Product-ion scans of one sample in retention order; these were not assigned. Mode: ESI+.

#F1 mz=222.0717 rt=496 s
| m/z | rel. int. |
|---|---|
| 72.9521 | 12 |
| 73.9810 | 7 |
| 80.9470 | 3 |
| 91.0401 | 13 |
| 92.0280 | 7 |
| 100.0940 | 4 |
| 165.9700 | 6 |
| 174.0880 | 3 |
| 202.1270 | 4 |
| 204.1181 | 100 |

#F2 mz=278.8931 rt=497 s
| m/z | rel. int. |
|---|---|
| 56.9650 | 11 |
| 58.9251 | 4 |
| 60.9251 | 9 |
| 80.8990 | 55 |
| 82.9340 | 14 |
| 87.1180 | 3 |
| 90.9130 | 9 |
| 105.0660 | 3 |
| 142.9200 | 9 |
| 149.0121 | 100 |
| 158.9790 | 4 |
| 162.9031 | 3 |
| 205.1040 | 3 |
| 218.9930 | 5 |
| 220.9861 | 21 |
| 243.0060 | 2 |

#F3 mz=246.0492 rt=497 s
| m/z | rel. int. |
|---|---|
| 54.9480 | 12 |
| 61.9900 | 10 |
| 68.9761 | 31 |
| 73.0171 | 19 |
| 83.0760 | 9 |
| 84.0800 | 39 |
| 85.0120 | 15 |
| 88.0490 | 9 |
| 97.0530 | 9 |
| 99.0810 | 37 |
| 101.0520 | 29 |
| 102.0650 | 77 |
| 106.1190 | 16 |
| 115.0430 | 49 |
| 120.0400 | 14 |
| 141.9711 | 7 |
| 144.9521 | 14 |
| 146.0670 | 22 |
| 161.9720 | 16 |
| 164.0831 | 100 |
| 189.0271 | 24 |
| 202.2210 | 9 |
| 204.0830 | 53 |
| 206.1020 | 7 |
| 218.1740 | 8 |
| 221.7490 | 6 |
| 222.0990 | 9 |
| 228.1431 | 10 |

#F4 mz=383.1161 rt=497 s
| m/z | rel. int. |
|---|---|
| 80.8901 | 23 |
| 82.9530 | 9 |
| 90.9650 | 5 |
| 123.1320 | 7 |
| 126.1531 | 20 |
| 135.0230 | 18 |
| 160.0081 | 5 |
| 175.1120 | 5 |
| 189.0320 | 10 |
| 203.0420 | 100 |
| 208.8210 | 8 |
| 215.9261 | 40 |
| 216.7580 | 5 |
| 234.0011 | 6 |
| 241.9041 | 90 |
| 246.7820 | 10 |
| 260.0010 | 14 |
| 264.7740 | 5 |
| 266.9780 | 11 |
| 270.9370 | 5 |
| 286.9670 | 10 |
| 289.1640 | 5 |
| 315.0350 | 8 |
| 323.1960 | 7 |
| 324.8530 | 10 |
| 325.2250 | 5 |
| 343.1390 | 5 |
| 365.0240 | 7 |

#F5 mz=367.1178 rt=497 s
| m/z | rel. int. |
|---|---|
| 80.9370 | 9 |
| 82.9830 | 2 |
| 84.9670 | 15 |
| 90.9771 | 4 |
| 102.9640 | 2 |
| 104.9820 | 9 |
| 135.0060 | 5 |
| 172.9700 | 2 |
| 187.0890 | 2 |
| 191.0190 | 7 |
| 203.0101 | 6 |
| 226.0220 | 55 |
| 230.9360 | 7 |
| 240.9190 | 5 |
| 244.0140 | 100 |
| 249.0390 | 9 |
| 262.1870 | 3 |
| 270.8580 | 7 |
| 288.9790 | 2 |
| 298.9530 | 4 |
| 306.9860 | 4 |
| 308.8370 | 3 |

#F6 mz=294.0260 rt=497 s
| m/z | rel. int. |
|---|---|
| 56.9520 | 11 |
| 81.0200 | 38 |
| 82.9280 | 7 |
| 86.0530 | 7 |
| 101.1260 | 9 |
| 103.1120 | 7 |
| 120.1150 | 10 |
| 123.0051 | 39 |
| 124.0740 | 8 |
| 145.0200 | 17 |
| 156.0121 | 8 |
| 163.0540 | 11 |
| 164.0331 | 100 |
| 168.0681 | 7 |
| 176.0140 | 33 |
| 201.8840 | 8 |
| 202.2330 | 18 |
| 203.0081 | 19 |
| 203.8391 | 7 |
| 217.8711 | 14 |
| 220.9220 | 9 |
| 221.2260 | 7 |
| 225.9180 | 27 |
| 233.9900 | 13 |
| 236.0291 | 7 |
| 238.0450 | 10 |
| 252.1191 | 7 |
| 276.0540 | 8 |

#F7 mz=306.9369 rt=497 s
| m/z | rel. int. |
|---|---|
| 64.9440 | 13 |
| 80.9380 | 46 |
| 82.9601 | 16 |
| 90.9150 | 87 |
| 99.0640 | 9 |
| 121.0700 | 37 |
| 123.0160 | 11 |
| 133.0821 | 10 |
| 135.0730 | 9 |
| 140.8830 | 7 |
| 145.0150 | 15 |
| 164.0050 | 12 |
| 165.0111 | 11 |
| 166.0210 | 11 |
| 168.9521 | 18 |
| 170.9940 | 90 |
| 180.9800 | 7 |
| 187.0000 | 15 |
| 189.0010 | 13 |
| 190.9261 | 61 |
| 213.0970 | 14 |
| 229.1070 | 13 |
| 238.8560 | 8 |
| 246.9420 | 23 |
| 249.0331 | 100 |
| 265.1010 | 17 |
| 270.8550 | 7 |
| 289.0471 | 29 |

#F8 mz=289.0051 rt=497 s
| m/z | rel. int. |
|---|---|
| 64.9510 | 5 |
| 82.9370 | 3 |
| 87.9880 | 5 |
| 90.9250 | 73 |
| 99.0031 | 5 |
| 104.9581 | 8 |
| 148.1270 | 100 |
| 162.9130 | 4 |
| 166.1660 | 67 |
| 168.9120 | 9 |
| 186.9300 | 4 |
| 188.9660 | 2 |
| 220.9630 | 12 |
| 228.9830 | 4 |
| 231.0060 | 8 |
| 271.1140 | 4 |

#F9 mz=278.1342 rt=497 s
| m/z | rel. int. |
|---|---|
| 55.0830 | 4 |
| 57.0040 | 10 |
| 57.9621 | 26 |
| 59.9110 | 10 |
| 81.0110 | 13 |
| 83.0211 | 5 |
| 84.0211 | 5 |
| 97.0780 | 9 |
| 99.0160 | 5 |
| 134.9401 | 4 |
| 140.0060 | 4 |
| 141.9960 | 6 |
| 158.8870 | 8 |
| 159.8810 | 5 |
| 162.1530 | 10 |
| 170.9830 | 12 |
| 176.0500 | 6 |
| 202.0240 | 16 |
| 204.0540 | 100 |
| 206.0530 | 31 |
| 209.9790 | 11 |
| 216.0851 | 9 |
| 220.0980 | 10 |
| 221.9101 | 63 |
| 222.2251 | 40 |
| 236.1520 | 8 |
| 258.1431 | 7 |
| 260.0030 | 7 |

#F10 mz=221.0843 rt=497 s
| m/z | rel. int. |
|---|---|
| 69.0080 | 4 |
| 72.9820 | 27 |
| 74.0080 | 4 |
| 75.0041 | 9 |
| 80.9820 | 7 |
| 83.0160 | 3 |
| 89.0741 | 3 |
| 91.0311 | 30 |
| 93.0711 | 17 |
| 95.0660 | 4 |
| 96.9361 | 7 |
| 98.9451 | 4 |
| 100.0730 | 6 |
| 104.9640 | 6 |
| 109.0490 | 4 |
| 121.1440 | 6 |
| 123.0960 | 5 |
| 135.0480 | 4 |
| 145.0080 | 4 |
| 149.0180 | 100 |
| 163.0670 | 4 |
| 164.9640 | 5 |
| 165.9000 | 3 |
| 167.0040 | 3 |
| 177.0580 | 7 |
| 181.0400 | 5 |
| 205.1021 | 29 |
| 208.9740 | 9 |

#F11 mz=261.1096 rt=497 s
| m/z | rel. int. |
|---|---|
| 55.0301 | 2 |
| 56.9990 | 3 |
| 62.9280 | 5 |
| 64.9181 | 3 |
| 80.9031 | 100 |
| 90.9230 | 2 |
| 99.0230 | 3 |
| 104.8890 | 2 |
| 119.9750 | 2 |
| 125.1341 | 2 |
| 133.0480 | 3 |
| 135.0450 | 80 |
| 140.8571 | 4 |
| 142.9311 | 4 |
| 145.0340 | 7 |
| 149.0060 | 3 |
| 158.9960 | 3 |
| 176.9830 | 5 |
| 185.0150 | 2 |
| 187.0100 | 3 |
| 200.9711 | 5 |
| 203.0011 | 9 |
| 205.0840 | 3 |
| 219.1050 | 7 |
| 220.9161 | 2 |
| 232.9191 | 3 |
| 242.9170 | 3 |
| 243.2780 | 4 |

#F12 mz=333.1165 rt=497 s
| m/z | rel. int. |
|---|---|
| 80.9100 | 100 |
| 82.9460 | 6 |
| 90.9960 | 16 |
| 96.9790 | 5 |
| 99.0340 | 6 |
| 101.9720 | 6 |
| 123.1010 | 19 |
| 128.9560 | 6 |
| 134.9971 | 24 |
| 139.0220 | 5 |
| 143.0890 | 18 |
| 144.9920 | 6 |
| 148.9490 | 7 |
| 158.9450 | 13 |
| 166.9050 | 8 |
| 188.9111 | 7 |
| 196.9540 | 18 |
| 202.0770 | 17 |
| 203.0090 | 5 |
| 206.8701 | 5 |
| 215.0101 | 5 |
| 216.0760 | 19 |
| 217.0470 | 16 |
| 264.9410 | 9 |
| 269.0470 | 8 |
| 273.0020 | 13 |
| 274.9350 | 16 |
| 287.1060 | 5 |

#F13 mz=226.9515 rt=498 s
| m/z | rel. int. |
|---|---|
| 54.9411 | 24 |
| 73.0661 | 4 |
| 83.0691 | 13 |
| 84.8990 | 4 |
| 90.8951 | 100 |

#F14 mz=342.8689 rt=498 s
| m/z | rel. int. |
|---|---|
| 72.9631 | 4 |
| 80.9120 | 100 |
| 83.0030 | 5 |
| 84.0691 | 6 |
| 91.0550 | 45 |
| 98.9181 | 3 |
| 102.1190 | 13 |
| 105.0850 | 6 |
| 123.1041 | 23 |
| 143.0311 | 14 |
| 145.0850 | 11 |
| 148.9310 | 7 |
| 158.9391 | 15 |
| 163.0051 | 5 |
| 184.0941 | 4 |
| 193.1041 | 5 |
| 202.0730 | 23 |
| 203.0390 | 4 |
| 206.9160 | 4 |
| 216.0590 | 10 |
| 217.0210 | 11 |
| 220.0400 | 9 |
| 227.0680 | 5 |
| 243.0880 | 4 |
| 246.1640 | 4 |
| 256.9220 | 5 |
| 274.7040 | 5 |
| 285.0070 | 4 |

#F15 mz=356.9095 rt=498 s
| m/z | rel. int. |
|---|---|
| 64.9500 | 7 |
| 73.0520 | 10 |
| 80.9570 | 44 |
| 82.8880 | 14 |
| 90.9321 | 100 |
| 102.0771 | 8 |
| 104.9540 | 17 |
| 123.1070 | 39 |
| 143.0180 | 51 |
| 144.8720 | 8 |
| 156.0990 | 8 |
| 158.9800 | 28 |
| 162.9170 | 8 |
| 184.1420 | 7 |
| 202.0310 | 32 |
| 209.1260 | 10 |
| 216.1650 | 55 |
| 220.9090 | 85 |
| 231.0060 | 18 |
| 240.8950 | 17 |
| 250.1571 | 27 |
| 271.0860 | 12 |
| 286.9680 | 12 |
| 288.8800 | 28 |
| 296.9160 | 12 |
| 299.0720 | 29 |
| 302.8590 | 11 |
| 338.9980 | 13 |

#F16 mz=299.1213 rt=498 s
| m/z | rel. int. |
|---|---|
| 54.9850 | 2 |
| 56.9580 | 4 |
| 64.9230 | 5 |
| 68.9480 | 2 |
| 80.9260 | 15 |
| 83.0250 | 6 |
| 84.9930 | 3 |
| 90.9000 | 7 |
| 97.0450 | 2 |
| 99.0581 | 2 |
| 104.9491 | 16 |
| 107.0780 | 3 |
| 117.0720 | 13 |
| 123.0330 | 3 |
| 135.0560 | 5 |
| 162.9570 | 15 |
| 163.9630 | 6 |
| 165.0031 | 17 |
| 173.0220 | 4 |
| 216.1990 | 2 |
| 222.8591 | 3 |
| 230.9610 | 6 |
| 239.0660 | 4 |
| 240.9680 | 11 |
| 271.0930 | 2 |
| 281.0811 | 100 |
| 282.8800 | 5 |
| 283.2391 | 3 |

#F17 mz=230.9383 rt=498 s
| m/z | rel. int. |
|---|---|
| 62.8960 | 25 |
| 68.9431 | 18 |
| 81.0110 | 73 |
| 82.9170 | 14 |
| 84.9110 | 26 |
| 89.0110 | 11 |
| 95.0660 | 18 |
| 96.9361 | 14 |
| 105.0011 | 100 |
| 109.1430 | 19 |
| 119.0710 | 15 |
| 132.9951 | 14 |
| 144.9081 | 17 |
| 147.1080 | 13 |
| 149.0310 | 14 |
| 157.1100 | 12 |
| 161.0500 | 20 |
| 162.8970 | 42 |
| 170.9981 | 29 |
| 174.8040 | 10 |
| 184.9570 | 37 |
| 187.0581 | 10 |
| 189.0930 | 29 |
| 198.2040 | 10 |
| 202.9790 | 34 |
| 213.0670 | 33 |
| 217.0981 | 13 |
| 229.0831 | 11 |

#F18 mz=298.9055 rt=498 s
| m/z | rel. int. |
|---|---|
| 56.9500 | 16 |
| 58.0291 | 15 |
| 80.9930 | 47 |
| 82.9600 | 23 |
| 85.0861 | 16 |
| 86.1190 | 100 |
| 87.0640 | 52 |
| 91.0470 | 14 |
| 96.9340 | 26 |
| 102.0930 | 56 |
| 103.1150 | 19 |
| 104.9980 | 53 |
| 123.1401 | 60 |
| 124.0840 | 36 |
| 134.9420 | 14 |
| 143.0770 | 22 |
| 159.0731 | 21 |
| 175.0051 | 22 |
| 202.0141 | 43 |
| 216.0750 | 54 |
| 217.0690 | 23 |
| 222.9241 | 24 |
| 233.0290 | 34 |
| 242.0190 | 39 |
| 242.9610 | 71 |
| 245.0160 | 15 |
| 250.8860 | 17 |
| 283.0280 | 34 |

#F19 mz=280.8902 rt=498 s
| m/z | rel. int. |
|---|---|
| 73.0481 | 24 |
| 80.9570 | 71 |
| 82.9930 | 100 |
| 90.9640 | 40 |
| 96.9580 | 10 |
| 105.0090 | 29 |
| 117.0320 | 26 |
| 132.8940 | 8 |
| 134.9290 | 17 |
| 144.9440 | 79 |
| 162.9520 | 34 |
| 164.0510 | 19 |
| 165.0220 | 21 |
| 174.9690 | 15 |
| 192.9791 | 10 |
| 209.0650 | 9 |
| 212.8440 | 13 |
| 220.9641 | 35 |
| 222.9700 | 80 |
| 224.0521 | 8 |
| 225.0571 | 17 |
| 234.9820 | 13 |
| 239.0180 | 11 |
| 244.9010 | 22 |
| 252.8981 | 9 |
| 263.0540 | 16 |
| 265.0211 | 26 |
| 266.9061 | 42 |

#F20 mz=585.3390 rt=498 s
| m/z | rel. int. |
|---|---|
| 81.0750 | 2 |
| 84.0710 | 4 |
| 102.0780 | 22 |
| 123.1160 | 11 |
| 140.1340 | 2 |
| 145.0631 | 2 |
| 159.0310 | 2 |
| 165.9290 | 3 |
| 176.0911 | 2 |
| 184.1911 | 17 |
| 202.1210 | 19 |
| 216.1410 | 30 |
| 228.0900 | 2 |
| 241.9871 | 2 |
| 284.1180 | 26 |
| 285.1920 | 2 |
| 298.1970 | 2 |
| 302.1711 | 3 |
| 324.1570 | 5 |
| 331.1111 | 2 |
| 371.1761 | 24 |
| 385.3180 | 13 |
| 402.1400 | 3 |
| 449.2930 | 4 |
| 467.2500 | 3 |
| 469.2100 | 3 |
| 485.3130 | 8 |
| 585.3340 | 100 |

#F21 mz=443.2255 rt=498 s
| m/z | rel. int. |
|---|---|
| 73.0021 | 8 |
| 74.0180 | 6 |
| 80.9601 | 9 |
| 82.9280 | 10 |
| 91.0230 | 11 |
| 102.1000 | 13 |
| 119.0020 | 8 |
| 133.1250 | 14 |
| 134.9341 | 6 |
| 142.8920 | 7 |
| 148.9530 | 18 |
| 167.0540 | 17 |
| 191.1231 | 10 |
| 216.0860 | 6 |
| 217.2290 | 6 |
| 221.1711 | 62 |
| 229.1100 | 6 |
| 239.0311 | 81 |
| 249.0430 | 23 |
| 255.1171 | 7 |
| 281.0550 | 6 |
| 285.0850 | 15 |
| 299.0670 | 17 |
| 307.0840 | 8 |
| 343.0920 | 11 |
| 354.9460 | 6 |
| 385.0691 | 7 |
| 443.2300 | 100 |

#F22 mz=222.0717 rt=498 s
| m/z | rel. int. |
|---|---|
| 57.0051 | 4 |
| 58.0410 | 5 |
| 72.9911 | 98 |
| 74.9570 | 4 |
| 77.0350 | 3 |
| 81.0050 | 4 |
| 91.0350 | 100 |
| 93.0620 | 3 |
| 95.0451 | 17 |
| 105.0420 | 5 |
| 109.0500 | 3 |
| 123.0720 | 5 |
| 137.0921 | 4 |
| 143.0370 | 6 |
| 161.0650 | 3 |
| 163.0590 | 2 |
| 164.0980 | 5 |
| 165.0320 | 4 |
| 175.0550 | 4 |
| 177.0101 | 2 |
| 179.0630 | 2 |
| 202.9931 | 4 |
| 204.0220 | 2 |
| 206.9550 | 4 |

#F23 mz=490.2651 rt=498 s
| m/z | rel. int. |
|---|---|
| 80.9101 | 23 |
| 82.8901 | 9 |
| 84.0290 | 11 |
| 95.0941 | 8 |
| 97.1161 | 11 |
| 99.0850 | 26 |
| 104.0741 | 7 |
| 123.1591 | 58 |
| 124.0090 | 8 |
| 132.9780 | 14 |
| 144.9880 | 7 |
| 158.8321 | 9 |
| 159.9851 | 9 |
| 175.9941 | 8 |
| 184.1650 | 12 |
| 196.8690 | 8 |
| 232.0401 | 8 |
| 246.0670 | 100 |
| 256.7550 | 14 |
| 276.0640 | 8 |
| 327.1021 | 7 |
| 346.1610 | 9 |
| 350.1331 | 11 |
| 354.0381 | 8 |
| 390.0520 | 19 |
| 390.4360 | 10 |
| 432.2570 | 11 |
| 472.0580 | 11 |

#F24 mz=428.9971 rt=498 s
| m/z | rel. int. |
|---|---|
| 72.9771 | 27 |
| 80.9100 | 51 |
| 82.9290 | 15 |
| 91.0230 | 39 |
| 98.9880 | 77 |
| 105.0250 | 36 |
| 134.9980 | 23 |
| 143.1390 | 16 |
| 149.0340 | 22 |
| 167.0140 | 21 |
| 173.0660 | 14 |
| 203.0540 | 14 |
| 208.9691 | 25 |
| 225.0450 | 26 |
| 234.9550 | 17 |
| 240.9980 | 45 |
| 242.9980 | 16 |
| 244.9930 | 16 |
| 248.9400 | 27 |
| 292.6780 | 23 |
| 293.1480 | 17 |
| 302.7710 | 22 |
| 303.1211 | 15 |
| 311.0110 | 14 |
| 312.9700 | 15 |
| 340.9771 | 19 |
| 358.9320 | 100 |
| 370.8890 | 28 |

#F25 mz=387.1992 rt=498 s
| m/z | rel. int. |
|---|---|
| 73.0421 | 17 |
| 91.0350 | 35 |
| 102.1350 | 20 |
| 123.0441 | 34 |
| 135.0350 | 92 |
| 143.0670 | 45 |
| 148.9981 | 33 |
| 167.0481 | 14 |
| 183.0080 | 15 |
| 189.0360 | 14 |
| 191.0681 | 26 |
| 193.1030 | 26 |
| 221.0970 | 33 |
| 222.0580 | 14 |
| 223.1140 | 29 |
| 225.0140 | 89 |
| 226.0220 | 22 |
| 227.0900 | 100 |
| 229.0000 | 17 |
| 230.8351 | 15 |
| 239.0350 | 25 |
| 241.0460 | 37 |
| 251.0010 | 28 |
| 255.0100 | 19 |
| 266.9060 | 18 |
| 270.9800 | 27 |
| 301.0620 | 29 |
| 329.0110 | 22 |

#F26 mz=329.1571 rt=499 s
| m/z | rel. int. |
|---|---|
| 56.9661 | 12 |
| 57.9730 | 9 |
| 80.9520 | 28 |
| 85.0600 | 9 |
| 91.0220 | 11 |
| 99.0280 | 15 |
| 123.1421 | 68 |
| 134.0090 | 13 |
| 143.0690 | 44 |
| 145.0981 | 18 |
| 158.9570 | 10 |
| 163.9910 | 9 |
| 184.1120 | 12 |
| 186.9670 | 12 |
| 192.0670 | 9 |
| 202.0390 | 75 |
| 210.0260 | 12 |
| 216.1510 | 21 |
| 221.0611 | 84 |
| 225.0040 | 26 |
| 227.2200 | 10 |
| 227.9640 | 25 |
| 228.2881 | 13 |
| 238.9740 | 100 |
| 243.0011 | 9 |
| 245.0610 | 9 |
| 246.0170 | 10 |
| 250.0041 | 9 |

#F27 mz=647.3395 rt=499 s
| m/z | rel. int. |
|---|---|
| 80.9720 | 8 |
| 123.0910 | 20 |
| 135.0201 | 4 |
| 158.9861 | 8 |
| 180.9550 | 4 |
| 194.9800 | 5 |
| 197.0760 | 4 |
| 202.0650 | 17 |
| 216.1290 | 100 |
| 234.9420 | 4 |
| 253.1690 | 4 |
| 297.8300 | 8 |
| 298.2971 | 4 |
| 312.6931 | 4 |
| 327.1620 | 4 |
| 359.1170 | 4 |
| 373.2280 | 6 |
| 381.0391 | 7 |
| 386.2411 | 5 |
| 400.8501 | 4 |
| 402.2531 | 4 |
| 433.0811 | 26 |
| 433.4141 | 35 |
| 453.1490 | 7 |
| 459.2000 | 6 |
| 606.4921 | 6 |
| 611.2891 | 8 |
| 629.4431 | 5 |

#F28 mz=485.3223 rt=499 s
| m/z | rel. int. |
|---|---|
| 102.1040 | 67 |
| 123.1310 | 8 |
| 128.1400 | 4 |
| 184.1761 | 100 |
| 202.0720 | 11 |
| 284.1800 | 3 |
| 285.1350 | 5 |
| 302.1690 | 22 |
| 324.2590 | 2 |
| 345.2060 | 4 |
| 385.1960 | 23 |

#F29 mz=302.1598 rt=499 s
| m/z | rel. int. |
|---|---|
| 56.9570 | 4 |
| 57.9441 | 10 |
| 61.9570 | 9 |
| 80.9511 | 11 |
| 84.0760 | 4 |
| 86.0851 | 5 |
| 99.0540 | 13 |
| 101.1060 | 2 |
| 102.0260 | 100 |
| 123.1021 | 39 |
| 128.1230 | 5 |
| 140.0970 | 2 |
| 144.9931 | 4 |
| 162.0621 | 8 |
| 176.0340 | 8 |
| 202.1371 | 27 |
| 284.0840 | 2 |

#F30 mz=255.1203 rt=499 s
| m/z | rel. int. |
|---|---|
| 54.9500 | 4 |
| 56.9920 | 16 |
| 67.0910 | 4 |
| 68.9920 | 12 |
| 71.0191 | 6 |
| 80.9110 | 100 |
| 82.9980 | 8 |
| 85.0441 | 5 |
| 95.0520 | 8 |
| 97.0020 | 6 |
| 99.0040 | 11 |
| 109.0910 | 4 |
| 111.0671 | 6 |
| 113.9850 | 6 |
| 118.9931 | 4 |
| 121.1011 | 4 |
| 123.0460 | 10 |
| 128.9730 | 4 |
| 135.0080 | 12 |
| 138.8261 | 7 |
| 142.0411 | 5 |
| 159.0460 | 10 |
| 171.0340 | 4 |
| 174.9110 | 4 |
| 195.0470 | 5 |
| 196.8490 | 5 |
| 199.0710 | 4 |
| 236.9810 | 6 |

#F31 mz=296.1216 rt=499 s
| m/z | rel. int. |
|---|---|
| 58.9060 | 3 |
| 70.0091 | 2 |
| 72.9520 | 22 |
| 73.9470 | 9 |
| 80.9921 | 5 |
| 86.9960 | 5 |
| 91.0240 | 33 |
| 92.0181 | 11 |
| 119.9811 | 3 |
| 158.9541 | 4 |
| 159.9681 | 10 |
| 176.0310 | 3 |
| 210.0470 | 8 |
| 216.1841 | 5 |
| 220.8460 | 3 |
| 221.2200 | 3 |
| 222.2190 | 2 |
| 225.0571 | 40 |
| 226.1241 | 100 |
| 226.9990 | 12 |
| 227.9861 | 18 |
| 240.1390 | 3 |
| 253.0100 | 16 |
| 279.0201 | 2 |

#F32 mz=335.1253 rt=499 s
| m/z | rel. int. |
|---|---|
| 56.9901 | 6 |
| 80.9461 | 100 |
| 83.0011 | 49 |
| 84.0830 | 11 |
| 85.1181 | 7 |
| 90.9801 | 30 |
| 102.0120 | 17 |
| 123.0900 | 12 |
| 140.8760 | 18 |
| 145.0470 | 7 |
| 148.9880 | 14 |
| 158.9720 | 6 |
| 160.9491 | 9 |
| 163.0180 | 7 |
| 165.0661 | 7 |
| 168.9500 | 6 |
| 198.7920 | 10 |
| 202.0040 | 13 |
| 203.0401 | 8 |
| 215.0000 | 10 |
| 216.7940 | 11 |
| 217.1391 | 12 |
| 219.0790 | 12 |
| 267.1460 | 8 |
| 275.0560 | 9 |
| 277.0770 | 16 |
| 285.0740 | 18 |
| 317.0890 | 8 |

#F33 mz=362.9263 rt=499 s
| m/z | rel. int. |
|---|---|
| 57.0040 | 3 |
| 57.9221 | 2 |
| 80.9471 | 7 |
| 82.9660 | 2 |
| 91.0611 | 100 |
| 102.0240 | 4 |
| 121.0010 | 2 |
| 123.1421 | 4 |
| 135.0060 | 2 |
| 148.9360 | 11 |
| 158.9151 | 66 |
| 202.1570 | 2 |
| 226.9060 | 11 |
| 234.9550 | 3 |
| 244.9260 | 5 |
| 246.9041 | 5 |
| 302.7230 | 2 |
| 303.1260 | 3 |
| 304.8570 | 13 |
| 312.7350 | 3 |

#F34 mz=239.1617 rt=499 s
| m/z | rel. int. |
|---|---|
| 56.9951 | 10 |
| 64.8970 | 9 |
| 72.9891 | 42 |
| 81.0010 | 9 |
| 84.9430 | 6 |
| 89.0471 | 32 |
| 90.9921 | 75 |
| 94.9891 | 13 |
| 99.0940 | 8 |
| 104.9910 | 22 |
| 107.0871 | 6 |
| 111.0770 | 13 |
| 119.1560 | 7 |
| 121.1120 | 7 |
| 123.1501 | 17 |
| 125.0450 | 6 |
| 126.9820 | 6 |
| 133.0941 | 9 |
| 136.9890 | 6 |
| 149.0240 | 10 |
| 150.9640 | 11 |
| 165.0011 | 9 |
| 166.9840 | 6 |
| 169.0120 | 6 |
| 175.0180 | 6 |
| 193.0710 | 5 |
| 197.1060 | 7 |
| 221.1051 | 100 |

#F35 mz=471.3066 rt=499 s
| m/z | rel. int. |
|---|---|
| 61.9731 | 5 |
| 81.0071 | 6 |
| 84.0980 | 7 |
| 102.0331 | 100 |
| 123.1271 | 19 |
| 161.9980 | 6 |
| 164.9630 | 19 |
| 169.0800 | 3 |
| 170.1601 | 4 |
| 184.2000 | 11 |
| 192.9861 | 4 |
| 201.8320 | 3 |
| 202.2280 | 12 |
| 209.0691 | 4 |
| 232.9880 | 4 |
| 270.9880 | 10 |
| 302.2671 | 11 |
| 324.1490 | 10 |
| 330.8840 | 9 |
| 331.3551 | 10 |
| 371.2550 | 70 |
| 397.0821 | 3 |
| 403.2771 | 4 |
| 411.2950 | 3 |
| 413.2350 | 4 |
| 415.2690 | 3 |
| 424.3571 | 7 |
| 453.4130 | 3 |

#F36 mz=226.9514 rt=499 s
| m/z | rel. int. |
|---|---|
| 55.0070 | 71 |
| 55.9210 | 38 |
| 57.0241 | 20 |
| 60.0160 | 19 |
| 66.9460 | 9 |
| 69.0120 | 8 |
| 81.0110 | 13 |
| 83.0210 | 45 |
| 84.1210 | 45 |
| 84.9690 | 11 |
| 86.0850 | 8 |
| 86.9980 | 11 |
| 88.0910 | 14 |
| 90.9000 | 100 |
| 91.9481 | 38 |
| 97.0150 | 10 |
| 98.9800 | 19 |
| 105.1171 | 9 |
| 108.0090 | 9 |
| 109.0221 | 12 |
| 109.9731 | 15 |
| 123.1200 | 13 |
| 124.1270 | 8 |
| 128.0421 | 15 |
| 145.0080 | 24 |
| 160.0580 | 9 |
| 200.0441 | 31 |
| 210.1220 | 24 |

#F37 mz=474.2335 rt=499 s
| m/z | rel. int. |
|---|---|
| 81.0231 | 4 |
| 84.0380 | 3 |
| 123.1400 | 35 |
| 134.0590 | 3 |
| 134.8980 | 2 |
| 159.1381 | 11 |
| 164.8020 | 2 |
| 165.1070 | 2 |
| 166.1640 | 2 |
| 176.0010 | 7 |
| 184.1730 | 2 |
| 203.0090 | 4 |
| 215.7780 | 2 |
| 216.1660 | 100 |
| 218.1531 | 2 |
| 219.9720 | 5 |
| 238.0030 | 2 |
| 260.0870 | 51 |
| 284.1761 | 2 |
| 286.1610 | 5 |
| 338.2451 | 2 |
| 342.2590 | 4 |
| 357.8740 | 2 |
| 414.1040 | 6 |

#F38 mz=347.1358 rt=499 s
| m/z | rel. int. |
|---|---|
| 80.9010 | 42 |
| 82.9550 | 15 |
| 90.9911 | 21 |
| 102.1011 | 23 |
| 103.0110 | 9 |
| 123.0851 | 8 |
| 124.1280 | 6 |
| 143.0350 | 9 |
| 144.9660 | 5 |
| 159.0240 | 3 |
| 206.1010 | 5 |
| 207.0751 | 5 |
| 210.9730 | 6 |
| 218.9880 | 5 |
| 220.8750 | 10 |
| 224.0930 | 29 |
| 226.9740 | 4 |
| 231.0031 | 9 |
| 246.1180 | 7 |
| 247.0830 | 15 |
| 268.9280 | 4 |
| 271.1090 | 4 |
| 278.9391 | 4 |
| 287.0740 | 7 |
| 289.0100 | 13 |
| 291.0380 | 4 |
| 306.7910 | 4 |
| 347.1320 | 100 |

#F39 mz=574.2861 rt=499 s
| m/z | rel. int. |
|---|---|
| 81.0391 | 8 |
| 82.9680 | 5 |
| 102.0561 | 7 |
| 115.0270 | 3 |
| 123.0810 | 21 |
| 143.0570 | 5 |
| 144.9590 | 7 |
| 159.1150 | 32 |
| 176.1310 | 17 |
| 195.1340 | 5 |
| 202.0540 | 4 |
| 210.1400 | 4 |
| 216.1730 | 100 |
| 298.3270 | 6 |
| 300.0600 | 4 |
| 304.2121 | 4 |
| 309.0961 | 5 |
| 311.8411 | 4 |
| 320.2200 | 10 |
| 330.9580 | 6 |
| 359.7420 | 7 |
| 360.1430 | 90 |
| 371.1170 | 4 |
| 386.0910 | 4 |
| 433.3851 | 7 |
| 442.2371 | 4 |
| 484.6770 | 4 |
| 534.6600 | 6 |

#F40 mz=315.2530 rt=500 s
| m/z | rel. int. |
|---|---|
| 56.9790 | 13 |
| 61.9860 | 14 |
| 81.0380 | 33 |
| 85.0800 | 12 |
| 91.0040 | 21 |
| 92.0790 | 11 |
| 99.0040 | 8 |
| 102.0471 | 100 |
| 121.0570 | 12 |
| 123.1180 | 67 |
| 132.9790 | 13 |
| 134.8580 | 21 |
| 139.0571 | 18 |
| 143.0760 | 23 |
| 145.0520 | 20 |
| 149.0760 | 17 |
| 184.1190 | 9 |
| 189.1371 | 10 |
| 193.1070 | 50 |
| 202.1040 | 46 |
| 203.0780 | 22 |
| 214.9861 | 9 |
| 226.0370 | 9 |
| 227.0440 | 13 |
| 246.1451 | 39 |
| 255.0410 | 11 |
| 265.1300 | 14 |
| 315.2560 | 76 |

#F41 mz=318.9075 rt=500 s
| m/z | rel. int. |
|---|---|
| 62.9800 | 4 |
| 64.9330 | 10 |
| 80.9451 | 92 |
| 82.9670 | 26 |
| 89.0350 | 4 |
| 90.9780 | 12 |
| 98.9440 | 27 |
| 120.9920 | 12 |
| 135.0040 | 87 |
| 138.8241 | 13 |
| 140.9111 | 6 |
| 142.8310 | 11 |
| 143.1601 | 8 |
| 144.9451 | 13 |
| 190.9411 | 16 |
| 203.0020 | 100 |
| 204.9430 | 5 |
| 221.0670 | 6 |
| 224.8810 | 7 |
| 241.0690 | 5 |
| 250.8880 | 6 |
| 259.0590 | 10 |
| 260.7410 | 5 |
| 261.1150 | 6 |
| 273.0120 | 8 |
| 278.8910 | 6 |
| 300.8790 | 4 |
| 301.8390 | 5 |

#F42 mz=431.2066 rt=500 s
| m/z | rel. int. |
|---|---|
| 72.9580 | 5 |
| 80.9591 | 7 |
| 90.8880 | 79 |
| 98.9770 | 27 |
| 102.0931 | 4 |
| 107.0400 | 6 |
| 115.0220 | 6 |
| 123.0760 | 22 |
| 124.1070 | 13 |
| 133.0851 | 4 |
| 135.0771 | 24 |
| 148.9800 | 5 |
| 158.8611 | 93 |
| 176.0890 | 4 |
| 177.0940 | 6 |
| 208.7820 | 6 |
| 209.1490 | 6 |
| 211.0030 | 4 |
| 216.1560 | 100 |
| 217.0921 | 79 |
| 226.9780 | 84 |
| 241.9641 | 4 |
| 294.9920 | 5 |
| 304.9120 | 4 |
| 312.9580 | 4 |
| 314.8871 | 4 |
| 360.8710 | 8 |
| 371.0150 | 4 |

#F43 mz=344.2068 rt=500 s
| m/z | rel. int. |
|---|---|
| 74.0771 | 3 |
| 80.9351 | 8 |
| 82.9720 | 3 |
| 86.9901 | 4 |
| 89.0451 | 5 |
| 90.9580 | 3 |
| 100.0701 | 5 |
| 102.0940 | 6 |
| 123.1060 | 18 |
| 133.0960 | 4 |
| 143.1010 | 4 |
| 144.1670 | 24 |
| 149.9290 | 3 |
| 160.0340 | 3 |
| 164.0290 | 13 |
| 168.0410 | 3 |
| 169.8181 | 3 |
| 182.1291 | 3 |
| 202.1190 | 6 |
| 203.0480 | 100 |
| 216.1200 | 8 |
| 220.1450 | 5 |
| 221.0271 | 4 |
| 225.7620 | 3 |
| 226.1910 | 4 |
| 243.9541 | 3 |
| 326.8520 | 3 |
| 327.2480 | 4 |

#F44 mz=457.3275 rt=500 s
| m/z | rel. int. |
|---|---|
| 80.9740 | 27 |
| 86.0680 | 17 |
| 102.1060 | 100 |
| 103.0830 | 13 |
| 123.0790 | 64 |
| 132.9880 | 12 |
| 137.0591 | 12 |
| 143.0251 | 16 |
| 156.1220 | 19 |
| 161.1680 | 13 |
| 184.0161 | 26 |
| 185.0961 | 15 |
| 200.2041 | 25 |
| 202.0820 | 54 |
| 216.0350 | 12 |
| 246.1961 | 30 |
| 257.1770 | 13 |
| 284.1790 | 21 |
| 285.0701 | 30 |
| 302.1070 | 23 |
| 321.1400 | 22 |
| 334.6950 | 13 |
| 335.2361 | 60 |
| 357.1940 | 22 |
| 397.0591 | 14 |
| 407.1981 | 19 |
| 427.0020 | 12 |
| 439.3460 | 18 |

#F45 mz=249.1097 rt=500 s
| m/z | rel. int. |
|---|---|
| 56.9831 | 34 |
| 58.9670 | 17 |
| 64.8991 | 22 |
| 80.9990 | 30 |
| 95.0570 | 21 |
| 106.0680 | 16 |
| 107.0560 | 34 |
| 109.0911 | 17 |
| 118.0320 | 36 |
| 118.9480 | 24 |
| 121.0561 | 14 |
| 133.0241 | 25 |
| 135.0271 | 21 |
| 146.9770 | 20 |
| 148.9570 | 13 |
| 160.1351 | 14 |
| 160.9810 | 80 |
| 163.0440 | 13 |
| 173.1460 | 23 |
| 189.0300 | 30 |
| 191.0311 | 100 |
| 193.1131 | 69 |
| 203.1281 | 21 |
| 204.8080 | 12 |
| 207.0790 | 12 |
| 221.0461 | 46 |
| 230.9200 | 12 |
| 231.2330 | 22 |

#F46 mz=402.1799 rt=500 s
| m/z | rel. int. |
|---|---|
| 73.0381 | 13 |
| 80.9640 | 47 |
| 83.0110 | 17 |
| 91.0781 | 32 |
| 99.1090 | 98 |
| 100.0601 | 36 |
| 123.0360 | 24 |
| 149.0270 | 31 |
| 149.9760 | 14 |
| 167.0530 | 25 |
| 185.0011 | 15 |
| 197.0171 | 24 |
| 221.0311 | 43 |
| 222.0630 | 44 |
| 225.1130 | 100 |
| 226.0271 | 76 |
| 227.0741 | 14 |
| 239.0650 | 41 |
| 240.0970 | 62 |
| 255.0460 | 26 |
| 266.9531 | 20 |
| 270.9440 | 18 |
| 285.1410 | 15 |
| 287.0530 | 25 |
| 295.0811 | 19 |
| 296.1360 | 70 |
| 300.1891 | 25 |
| 344.9510 | 31 |

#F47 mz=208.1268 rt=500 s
| m/z | rel. int. |
|---|---|
| 44.9490 | 2 |
| 67.0190 | 37 |
| 69.9050 | 2 |
| 73.9800 | 2 |
| 80.9120 | 5 |
| 88.0150 | 3 |
| 146.0551 | 10 |
| 148.0730 | 100 |
| 149.9281 | 3 |
| 162.1160 | 3 |
| 164.0091 | 2 |
| 164.9060 | 3 |
| 166.0270 | 65 |
| 166.8130 | 4 |
| 167.2130 | 3 |
| 190.0591 | 3 |

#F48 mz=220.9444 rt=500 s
| m/z | rel. int. |
|---|---|
| 57.0230 | 3 |
| 58.0360 | 3 |
| 72.9881 | 89 |
| 74.9290 | 4 |
| 77.0500 | 3 |
| 81.0240 | 3 |
| 91.1171 | 100 |
| 95.0490 | 16 |
| 105.0110 | 4 |
| 123.0410 | 4 |
| 137.1170 | 3 |
| 142.9680 | 5 |
| 151.0410 | 2 |
| 161.0820 | 3 |
| 163.9220 | 5 |
| 164.9850 | 4 |
| 175.0950 | 3 |
| 179.1130 | 3 |
| 203.0430 | 5 |
| 204.0520 | 2 |
| 207.0610 | 3 |

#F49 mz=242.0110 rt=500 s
| m/z | rel. int. |
|---|---|
| 56.9440 | 8 |
| 81.0281 | 5 |
| 86.0751 | 67 |
| 88.0340 | 7 |
| 91.0390 | 4 |
| 99.0581 | 6 |
| 100.1071 | 4 |
| 100.9320 | 17 |
| 101.9590 | 4 |
| 110.1150 | 4 |
| 114.0570 | 28 |
| 115.0780 | 5 |
| 123.1590 | 4 |
| 126.0500 | 53 |
| 128.1160 | 6 |
| 130.0280 | 4 |
| 157.9120 | 100 |
| 159.0610 | 7 |
| 160.0461 | 37 |
| 164.0720 | 5 |
| 167.9790 | 25 |
| 175.8981 | 39 |
| 184.0101 | 3 |
| 200.0350 | 7 |
| 213.9901 | 17 |
| 216.0390 | 93 |
| 224.0361 | 5 |
| 234.0590 | 12 |

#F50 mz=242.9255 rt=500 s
| m/z | rel. int. |
|---|---|
| 54.9011 | 6 |
| 56.9511 | 21 |
| 57.9460 | 7 |
| 61.9780 | 17 |
| 66.9830 | 5 |
| 80.9921 | 22 |
| 82.9980 | 7 |
| 84.0991 | 13 |
| 85.0471 | 16 |
| 95.1210 | 5 |
| 99.1230 | 4 |
| 102.1161 | 100 |
| 103.0171 | 14 |
| 113.0540 | 5 |
| 116.0420 | 8 |
| 123.0820 | 44 |
| 128.0920 | 5 |
| 143.1140 | 41 |
| 145.0670 | 16 |
| 159.0570 | 7 |
| 169.0030 | 4 |
| 184.9111 | 11 |
| 193.1270 | 14 |
| 202.1030 | 33 |
| 213.0430 | 5 |
| 215.1270 | 5 |
| 217.0401 | 5 |
| 225.0880 | 4 |

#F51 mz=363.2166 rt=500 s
| m/z | rel. int. |
|---|---|
| 57.0121 | 7 |
| 80.9510 | 9 |
| 82.8951 | 2 |
| 91.0291 | 100 |
| 99.0510 | 5 |
| 102.0971 | 3 |
| 121.1251 | 9 |
| 123.0930 | 4 |
| 135.1420 | 3 |
| 143.0671 | 3 |
| 148.9420 | 23 |
| 158.9601 | 62 |
| 171.1090 | 3 |
| 201.9860 | 3 |
| 222.0100 | 2 |
| 226.9900 | 11 |
| 239.9290 | 7 |
| 244.9280 | 3 |
| 247.0520 | 2 |
| 251.0450 | 5 |
| 267.1590 | 6 |
| 269.1860 | 8 |
| 303.0610 | 3 |
| 304.8491 | 5 |
| 309.0891 | 4 |
| 313.1660 | 5 |
| 327.1590 | 5 |
| 345.1450 | 4 |

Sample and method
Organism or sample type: Homo sapiens
Acquired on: Orbitrap Eclipse
Sample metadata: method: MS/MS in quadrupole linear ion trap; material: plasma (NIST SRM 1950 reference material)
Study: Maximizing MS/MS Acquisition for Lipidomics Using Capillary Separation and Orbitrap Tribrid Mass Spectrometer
